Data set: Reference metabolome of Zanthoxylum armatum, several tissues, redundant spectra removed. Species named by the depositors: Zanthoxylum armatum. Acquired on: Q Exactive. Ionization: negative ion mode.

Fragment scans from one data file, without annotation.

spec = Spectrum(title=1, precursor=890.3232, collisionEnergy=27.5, mzs=np.array([61.9883]), intensities=np.array([1000]))

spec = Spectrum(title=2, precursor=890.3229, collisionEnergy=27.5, mzs=np.array([61.9883]), intensities=np.array([1000]))

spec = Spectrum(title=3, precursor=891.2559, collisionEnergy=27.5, mzs=np.array([83.0502, 97.0658, 163.1128, 179.1441, 195.1389, 223.1337, 241.1444, 242.1479, 271.0243, 283.1549, 284.1582, 299.0194, 314.0429, 315.0503, 519.1141]), intensities=np.array([42, 34, 57, 37, 180, 157, 1000, 52, 42, 577, 42, 91, 90, 60, 244]))

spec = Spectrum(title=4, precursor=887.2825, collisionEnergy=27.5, mzs=np.array([138.0322, 166.0271, 181.0506, 182.0538]), intensities=np.array([37, 360, 1000, 35]))

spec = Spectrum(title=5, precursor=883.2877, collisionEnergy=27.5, mzs=np.array([135.0454, 163.0402, 178.0636, 193.0870, 194.0904]), intensities=np.array([74, 663, 596, 1000, 43]))

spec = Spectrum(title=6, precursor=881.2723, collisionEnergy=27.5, mzs=np.array([133.0295, 284.0325, 285.0403, 297.0404, 298.0478, 299.0558, 327.0508, 328.0542, 339.0512, 357.0615, 447.0930, 448.0966]), intensities=np.array([109, 79, 73, 139, 82, 156, 938, 66, 31, 236, 1000, 94]))

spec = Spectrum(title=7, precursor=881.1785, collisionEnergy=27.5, mzs=np.array([151.0037, 227.0349, 243.0300, 255.0298, 271.0247, 284.0324, 300.0274, 301.0342, 433.0773, 434.0806, 447.0935]), intensities=np.array([49, 46, 57, 199, 319, 53, 838, 208, 1000, 87, 97]))

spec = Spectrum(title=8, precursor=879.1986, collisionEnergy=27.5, mzs=np.array([283.0609, 284.0325, 285.0402, 286.0438, 311.0559, 431.0980, 447.0928, 448.0961]), intensities=np.array([89, 365, 806, 53, 159, 200, 1000, 106]))

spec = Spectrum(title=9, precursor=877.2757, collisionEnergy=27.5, mzs=np.array([71.0141, 89.0245, 101.0244, 107.0506, 151.0036, 161.0971, 161.1336, 178.9984, 187.1127, 223.1339, 243.0297, 249.1132, 255.0298, 267.1237, 268.1268, 271.0245, 272.0304, 300.0274, 301.0350, 302.0380, 309.1340, 429.1763, 430.1807, 447.0931, 448.0968]), intensities=np.array([54, 39, 41, 31, 122, 68, 40, 79, 96, 348, 51, 42, 193, 1000, 68, 349, 32, 648, 525, 41, 31, 707, 66, 911, 84]))

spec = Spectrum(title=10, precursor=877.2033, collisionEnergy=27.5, mzs=np.array([117.0346, 166.9983, 182.0220, 197.0454, 283.0609, 311.0558, 312.0594, 341.0654, 401.1092, 431.0979, 432.1011]), intensities=np.array([69, 37, 285, 374, 387, 757, 73, 66, 37, 1000, 130]))

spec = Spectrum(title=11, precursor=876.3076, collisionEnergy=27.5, mzs=np.array([61.9883]), intensities=np.array([1000]))

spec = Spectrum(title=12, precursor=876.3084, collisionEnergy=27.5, mzs=np.array([61.9883]), intensities=np.array([1000]))

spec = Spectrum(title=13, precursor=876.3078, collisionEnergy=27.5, mzs=np.array([61.9883]), intensities=np.array([1000]))

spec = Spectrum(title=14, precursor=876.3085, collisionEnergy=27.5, mzs=np.array([61.9883]), intensities=np.array([1000]))

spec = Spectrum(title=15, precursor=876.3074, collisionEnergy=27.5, mzs=np.array([61.9883]), intensities=np.array([1000]))

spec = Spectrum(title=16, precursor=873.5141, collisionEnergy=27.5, mzs=np.array([61.9883, 87.0877, 223.2640, 260.2033, 277.2172, 341.2321, 341.2699, 873.5096]), intensities=np.array([394, 158, 165, 144, 1000, 736, 179, 552]))

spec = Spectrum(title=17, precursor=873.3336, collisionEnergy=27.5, mzs=np.array([95.0138, 109.0295, 121.0295, 123.0089, 136.0166, 137.0244, 151.0401, 162.0325, 163.0401, 175.0401, 177.0557, 179.0350, 187.0402, 342.1106, 343.1183, 371.1133, 372.1165, 411.1812, 755.3047, 783.3021]), intensities=np.array([38, 108, 45, 46, 111, 224, 105, 47, 110, 44, 51, 46, 46, 176, 262, 1000, 89, 198, 38, 95]))

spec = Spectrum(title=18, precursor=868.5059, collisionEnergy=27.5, mzs=np.array([61.9883]), intensities=np.array([1000]))

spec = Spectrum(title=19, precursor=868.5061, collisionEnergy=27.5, mzs=np.array([61.9883]), intensities=np.array([1000]))

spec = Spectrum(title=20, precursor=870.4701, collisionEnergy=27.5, mzs=np.array([61.9883]), intensities=np.array([1000]))

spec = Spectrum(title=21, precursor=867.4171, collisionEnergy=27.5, mzs=np.array([84.0217, 108.0217, 121.0297, 136.0166, 175.0400, 190.0637, 356.1262, 385.1292, 386.1324]), intensities=np.array([50, 69, 69, 44, 39, 43, 41, 1000, 87]))

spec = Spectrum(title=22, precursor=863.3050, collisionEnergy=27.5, mzs=np.array([61.9881, 78.9588, 88.1116, 121.0295, 181.9660, 209.0454, 209.1180, 255.2321, 397.1357, 564.1279]), intensities=np.array([486, 270, 215, 720, 229, 348, 1000, 484, 414, 262]))

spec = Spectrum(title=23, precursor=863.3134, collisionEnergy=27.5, mzs=np.array([60.0172, 61.9883, 64.9951, 98.8548, 116.9287, 123.0087, 137.0243, 149.0463, 219.2697, 290.8649, 371.1126, 372.1196, 610.7855, 773.2805, 774.2844]), intensities=np.array([120, 305, 125, 151, 296, 778, 150, 139, 122, 125, 812, 271, 139, 1000, 254]))

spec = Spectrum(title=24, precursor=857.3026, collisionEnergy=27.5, mzs=np.array([61.9883, 78.9591, 95.0139, 109.0294, 116.9284, 121.0298, 123.0088, 124.0166, 125.0248, 136.0163, 137.0245, 151.0405, 161.0242, 161.0608, 163.0399, 175.0400, 177.0560, 179.0354, 187.0395, 189.0547, 217.0494, 277.2180, 327.0872, 342.1114, 355.0826, 356.0866, 411.1820, 767.2729]), intensities=np.array([54, 56, 45, 98, 79, 35, 85, 32, 42, 75, 200, 116, 31, 32, 73, 32, 39, 58, 42, 38, 34, 46, 200, 157, 1000, 115, 184, 92]))

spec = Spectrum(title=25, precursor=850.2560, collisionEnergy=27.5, mzs=np.array([61.9883]), intensities=np.array([1000]))

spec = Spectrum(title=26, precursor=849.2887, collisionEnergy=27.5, mzs=np.array([61.9883, 63.9922, 108.0976, 109.0292, 136.0166, 137.0244, 151.0392, 163.0403, 179.0335, 232.8943, 330.6627, 342.1076, 371.1134, 372.1168, 373.1206, 406.9386, 490.7736, 571.6072, 783.3071]), intensities=np.array([1000, 53, 36, 90, 51, 151, 37, 52, 42, 44, 45, 56, 670, 103, 54, 41, 50, 39, 73]))

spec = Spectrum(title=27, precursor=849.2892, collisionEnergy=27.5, mzs=np.array([61.9883, 109.0294, 136.0167, 137.0246, 261.7368, 291.3026, 346.9691, 371.0692, 371.1131, 372.1189, 405.9833, 411.1820, 414.9947, 759.0596, 783.3058]), intensities=np.array([92, 63, 88, 151, 55, 49, 55, 90, 1000, 94, 55, 82, 61, 67, 158]))

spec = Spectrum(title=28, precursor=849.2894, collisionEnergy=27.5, mzs=np.array([61.9882, 113.0240, 137.0243, 181.1583, 343.1171, 371.1135, 411.1807, 488.0354, 645.0505, 772.3314]), intensities=np.array([183, 131, 174, 129, 209, 1000, 280, 145, 150, 146]))

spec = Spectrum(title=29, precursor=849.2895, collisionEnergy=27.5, mzs=np.array([61.9880, 93.8878, 189.0910, 371.1126, 430.2722, 787.5862]), intensities=np.array([349, 281, 298, 1000, 302, 331]))

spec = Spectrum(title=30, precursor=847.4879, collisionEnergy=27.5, mzs=np.array([61.9882, 71.0138, 78.9859, 79.9573, 80.9651, 85.0295, 87.0089, 94.9809, 106.9810, 122.9759, 125.0245, 134.9758, 148.9912, 152.9863, 164.9862, 206.9965, 225.0072, 847.4871]), intensities=np.array([35, 81, 76, 164, 1000, 37, 35, 236, 43, 45, 40, 80, 76, 67, 139, 32, 210, 967]))

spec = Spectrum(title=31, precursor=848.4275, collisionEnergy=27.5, mzs=np.array([61.9883]), intensities=np.array([1000]))

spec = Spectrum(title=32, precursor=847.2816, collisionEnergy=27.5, mzs=np.array([59.0138, 95.0139, 123.0088, 371.1130, 385.1296, 757.2492, 758.2526]), intensities=np.array([1000, 49, 214, 161, 57, 393, 68]))

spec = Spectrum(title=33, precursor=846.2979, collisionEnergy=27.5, mzs=np.array([61.9883, 343.1180, 371.1130, 411.1830]), intensities=np.array([1000, 37, 147, 34]))

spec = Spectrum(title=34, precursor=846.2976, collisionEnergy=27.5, mzs=np.array([61.9883, 371.1134]), intensities=np.array([1000, 137]))

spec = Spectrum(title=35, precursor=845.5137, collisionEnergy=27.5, mzs=np.array([61.9883, 782.5189]), intensities=np.array([1000, 42]))

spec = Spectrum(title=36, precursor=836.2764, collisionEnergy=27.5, mzs=np.array([59.0138, 61.9883]), intensities=np.array([61, 1000]))

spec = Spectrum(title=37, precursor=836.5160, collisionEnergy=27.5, mzs=np.array([61.9883]), intensities=np.array([1000]))

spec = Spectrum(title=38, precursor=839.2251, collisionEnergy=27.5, mzs=np.array([124.0167, 139.0402, 289.0720, 343.1032]), intensities=np.array([338, 1000, 33, 139]))

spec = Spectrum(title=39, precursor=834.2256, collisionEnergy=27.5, mzs=np.array([61.9883]), intensities=np.array([1000]))

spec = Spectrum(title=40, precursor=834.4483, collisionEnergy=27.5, mzs=np.array([61.9883]), intensities=np.array([1000]))

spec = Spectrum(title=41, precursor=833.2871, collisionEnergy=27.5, mzs=np.array([89.0245, 119.0502, 149.0455, 163.0400, 164.0433, 295.0820]), intensities=np.array([36, 488, 175, 1000, 48, 168]))

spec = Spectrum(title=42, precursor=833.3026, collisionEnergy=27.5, mzs=np.array([59.0138, 123.0089, 371.1118, 743.2705]), intensities=np.array([1000, 53, 33, 57]))

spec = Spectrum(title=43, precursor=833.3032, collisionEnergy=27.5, mzs=np.array([59.0138, 61.9884, 78.9590, 116.9287, 123.0090, 371.1129, 743.2714]), intensities=np.array([1000, 31, 39, 66, 52, 39, 58]))

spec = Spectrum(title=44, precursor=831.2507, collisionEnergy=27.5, mzs=np.array([59.0138, 61.9883, 95.0138, 99.9258, 116.9286, 121.0296, 123.0088, 355.0818, 385.1307, 741.2189, 742.2224]), intensities=np.array([1000, 140, 40, 62, 499, 33, 198, 170, 54, 363, 78]))

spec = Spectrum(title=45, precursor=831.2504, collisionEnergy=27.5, mzs=np.array([59.0138, 95.0139, 123.0089, 369.0981, 371.1135, 741.2187, 742.2217]), intensities=np.array([1000, 46, 170, 58, 112, 288, 62]))

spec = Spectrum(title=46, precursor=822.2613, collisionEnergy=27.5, mzs=np.array([61.9883]), intensities=np.array([1000]))

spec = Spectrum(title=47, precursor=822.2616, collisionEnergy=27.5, mzs=np.array([61.9883]), intensities=np.array([1000]))

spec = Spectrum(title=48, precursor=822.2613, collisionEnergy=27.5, mzs=np.array([61.9883]), intensities=np.array([1000]))

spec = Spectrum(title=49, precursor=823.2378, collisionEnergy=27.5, mzs=np.array([61.9883, 92.9629, 96.9602, 142.9725, 229.1918, 371.1091, 440.4433, 702.1256, 713.8085]), intensities=np.array([1000, 58, 279, 57, 60, 77, 54, 64, 58]))

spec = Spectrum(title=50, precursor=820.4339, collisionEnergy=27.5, mzs=np.array([61.9883]), intensities=np.array([1000]))

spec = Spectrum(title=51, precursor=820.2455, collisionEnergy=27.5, mzs=np.array([59.0138, 61.9883]), intensities=np.array([180, 1000]))
